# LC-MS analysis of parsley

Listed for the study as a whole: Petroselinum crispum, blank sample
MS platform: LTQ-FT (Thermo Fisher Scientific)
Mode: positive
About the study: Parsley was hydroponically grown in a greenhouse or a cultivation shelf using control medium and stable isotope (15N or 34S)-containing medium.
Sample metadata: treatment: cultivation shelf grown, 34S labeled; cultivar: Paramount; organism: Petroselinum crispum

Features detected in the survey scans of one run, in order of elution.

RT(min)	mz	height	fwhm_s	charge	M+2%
56.24	1343.8808	6.6e4	37	-	-
56.24	564.7193	6.3e4	40	-	-
56.24	425.3044	6.1e4	15	-	-
56.24	1048.3105	5.8e4	24	1	-
56.24	450.5054	5.6e4	46	-	-
56.24	368.5987	5.5e4	20	-	-
56.24	552.8847	5.4e4	10	-	-
56.24	479.8512	5.0e4	48	-	-
56.24	1117.3420	4.8e4	21	1	-
56.24	448.2604	4.1e4	44	-	-
56.24	450.2236	3.6e4	42	-	-
56.27	502.6475	1.2e5	22	-	-
56.27	397.1043	9.1e4	18	-	-
56.27	1139.2680	7.1e4	39	-	-
56.27	703.1878	6.5e4	24	-	-
56.27	1353.9948	6.2e4	37	-	-
56.27	542.1379	6.2e4	33	-	-
56.27	482.1015	6.2e4	48	-	-
56.27	425.3196	5.6e4	22	-	-
56.27	368.6109	5.0e4	17	-	-
56.27	960.9602	4.4e4	44	-	-
56.27	522.2265	3.8e4	44	-	-
56.30	1120.6119	1.2e5	46	-	-
56.30	560.1335	1.1e5	39	-	-
56.30	1127.6356	1.1e5	44	-	-
56.30	1125.8715	8.4e4	44	-	-
56.30	839.1645	8.0e4	42	-	-
56.30	1105.7917	7.9e4	28	-	-
56.30	921.5014	7.1e4	39	-	-
56.30	1201.2905	6.2e4	28	1	-
56.30	490.1715	4.6e4	19	-	-
56.30	1118.8693	4.2e4	42	-	-
56.30	1117.1422	3.7e4	17	-	-
56.33	1124.1127	1.2e5	44	-	-
56.33	673.2215	1.1e5	48	-	-
56.33	677.0217	1.1e5	40	-	-
56.33	935.2254	9.1e4	31	1	-
56.33	518.8377	8.8e4	44	-	-
56.33	559.1171	6.5e4	35	3	-
56.33	519.5869	6.4e4	38	2	-
56.33	789.1306	5.0e4	35	-	-
56.33	413.0915	4.3e4	35	-	-
56.33	359.0760	4.2e4	26	-	-
56.33	590.1871	4.0e4	31	-	-
56.33	520.9662	3.7e4	46	-	-
56.36	377.0868	1.2e5	31	-	-
56.36	607.1298	7.7e4	26	-	-
56.36	771.1782	7.5e4	31	1	-
56.36	1129.4057	4.8e4	46	-	-
56.36	705.1827	4.3e4	29	-	-
56.36	830.2144	4.3e4	9	-	-
56.36	560.1188	4.0e4	29	-	-
56.36	449.9419	3.9e4	18	-	-
56.39	502.6531	1.3e5	19	-	-
56.39	560.3222	1.3e5	48	-	-
56.39	959.6785	1.3e5	46	-	-
56.39	846.0709	7.5e4	46	-	-
56.39	425.3220	7.4e4	25	-	-
56.39	368.6136	7.1e4	14	-	-
56.39	562.1525	6.7e4	29	-	-
56.39	807.1658	5.4e4	33	1	-
56.39	368.6176	4.2e4	9	-	-
56.39	1122.8664	4.0e4	30	-	-
56.39	147.0437	3.9e4	28	-	-
56.42	643.1513	9.3e4	35	-	-
56.42	1382.2550	8.9e4	7	-	-
56.42	625.1403	8.9e4	33	1	-
56.42	437.1273	8.5e4	22	-	-
56.42	966.1208	6.8e4	44	-	-
56.42	396.0939	5.5e4	14	-	-
56.42	561.6340	4.9e4	44	-	-
56.45	519.2119	1.4e5	40	1	-
56.45	516.9740	1.3e5	38	-	-
56.45	413.1007	1.0e5	37	-	-
56.45	481.1344	1.0e5	46	-	-
56.45	847.0668	9.6e4	42	-	-
56.45	518.4638	9.5e4	44	-	-
56.45	1396.8551	9.5e4	29	1	-
56.45	483.7218	6.4e4	40	-	-
56.45	1118.1732	6.3e4	35	1	43
56.45	618.1816	6.1e4	18	-	-
56.45	615.7921	5.7e4	46	-	-
56.45	562.5123	5.0e4	42	-	-
56.45	480.1714	4.6e4	38	-	-
56.45	480.8131	4.4e4	46	-	-
56.48	614.7402	1.3e5	48	-	-
56.48	675.7503	1.1e5	44	-	-
56.48	562.0729	1.1e5	40	-	-
56.48	576.1553	7.6e4	40	1	-
56.48	481.7787	7.0e4	44	-	-
56.48	395.0833	6.1e4	28	-	-
56.48	840.1443	5.1e4	44	-	-
56.48	972.2496	5.0e4	33	1	-
56.48	629.1984	3.8e4	38	-	-
56.51	612.6466	1.2e5	48	-	-
56.51	614.3115	9.5e4	5	-	-
56.51	956.2439	9.0e4	31	1	-
56.51	691.1014	8.1e4	14	-	-
56.51	1397.3574	7.7e4	23	-	-
56.51	460.7511	5.9e4	24	-	-
56.51	1117.3461	5.1e4	20	-	-
56.51	671.9640	4.9e4	48	-	-
56.51	516.2322	4.7e4	42	-	-
56.51	425.3114	4.4e4	14	-	-
56.51	516.7267	3.7e4	20	-	-
56.54	578.1779	6.5e4	35	-	-
56.57	1144.2452	1.1e5	22	2	-
56.57	971.2471	1.1e5	37	-	-
56.57	789.8521	8.6e4	14	-	-
56.57	1382.2045	8.2e4	9	-	-
56.57	792.1970	8.2e4	14	-	-
56.57	480.4919	7.7e4	40	-	-
56.57	1396.3531	5.5e4	29	-	-
56.57	520.3383	5.1e4	44	-	-
56.57	837.2104	3.8e4	13	-	-
56.57	559.8863	3.7e4	35	-	-
56.60	502.6404	1.1e5	18	-	-
56.60	563.8344	8.2e4	48	-	-
56.60	394.9343	7.3e4	18	-	-
56.60	520.7147	7.1e4	44	-	-
56.60	483.0724	6.6e4	46	-	-
56.60	1155.2396	6.5e4	39	1	43
56.60	841.1262	6.5e4	40	-	-
56.60	460.7562	6.4e4	9	-	-
56.60	368.6053	5.9e4	13	-	-
56.60	560.7589	5.7e4	42	-	-
56.60	830.2157	4.7e4	16	-	-
56.60	517.3453	4.2e4	46	-	-
56.60	1140.2704	4.1e4	35	-	-
56.60	1141.2375	3.7e4	11	-	-
56.60	327.5532	3.6e4	38	-	-
56.63	674.4835	6.2e4	42	-	-
56.63	1423.3139	4.9e4	25	2	-
56.66	865.1753	1.4e5	15	2	-
56.66	552.9160	1.4e5	11	-	-
56.66	691.1402	1.2e5	9	-	-
56.66	578.1186	8.0e4	13	2	-
56.66	789.8746	7.3e4	7	-	-
56.66	857.1894	7.0e4	13	2	-
56.66	613.0650	4.6e4	19	1	-
56.69	586.1046	1.2e5	20	2	-
56.69	552.8926	1.1e5	11	-	-
56.69	502.6326	6.9e4	9	-	-
56.69	1171.2024	5.8e4	18	1	35
56.69	394.9286	4.0e4	15	-	-
56.69	673.4163	3.8e4	11	-	-
56.69	425.3060	3.8e4	17	-	-
56.72	1170.1945	4.3e4	11	-	-
56.72	474.1476	4.0e4	8	-	-
56.75	1189.4167	6.4e4	13	1	-
56.78	721.1985	4.9e4	15	1	-
56.91	663.3027	9.9e4	15	1	-
56.94	309.0969	1.2e5	18	1	-
57.00	552.9095	3.9e4	7	-	-
57.03	751.2082	3.7e4	15	1	-
57.06	589.1551	5.9e4	26	1	-
57.09	801.2242	4.8e4	13	1	-
57.29	803.2181	4.8e4	18	1	-
57.36	681.1662	4.2e4	193	1	-
57.46	857.2499	1.1e5	16	1	13
57.59	835.2667	3.7e4	16	1	12
57.69	617.1863	8.0e4	29	1	-
57.72	601.2655	5.4e4	15	1	-
57.72	247.0961	4.5e4	19	1	-
57.88	661.2501	6.3e4	21	1	-
57.94	490.1706	1.4e5	20	1	-
57.94	962.3080	1.1e5	15	1	19
57.94	945.2811	4.4e4	15	1	16
57.94	511.1001	4.2e4	21	1	-
58.01	614.3591	4.0e4	17	-	-
58.07	552.9174	3.9e4	42	-	-
58.12	614.3696	3.8e4	13	-	-
58.12	801.2247	3.8e4	15	1	-
58.14	679.2978	5.0e4	25	1	-
58.20	701.2589	5.4e4	14	1	-
58.22	494.2374	6.7e4	14	1	-
58.25	685.2850	4.4e4	16	1	-
58.30	771.2133	4.4e4	23	1	-
58.33	859.2663	9.6e4	15	1	16
58.62	617.1862	8.5e4	24	1	7
58.62	678.2853	4.4e4	19	1	8
58.62	634.2127	3.7e4	21	1	-
58.65	661.2864	1.3e5	17	1	-
58.65	677.2816	5.7e4	19	-	-
58.76	781.1971	7.4e4	14	1	11
59.09	643.2763	9.8e4	20	1	32
59.12	765.2239	1.1e5	16	1	9
59.18	1117.2828	8.0e4	65	-	-
59.23	413.1078	4.5e4	32	-	-
59.27	576.1711	1.4e5	30	1	5
59.27	436.1237	4.5e4	28	1	-
59.27	654.0907	4.1e4	30	-	-
59.27	1134.3103	3.8e4	28	1	22
59.33	983.3181	9.3e4	14	1	15
59.58	767.2393	5.0e4	19	1	9
59.61	643.2760	9.4e4	17	1	-
59.68	1118.2864	4.2e4	69	1	-
59.72	983.3181	6.6e4	17	1	18
60.05	691.1075	3.9e4	22	-	-
60.08	614.3235	4.5e4	20	-	-
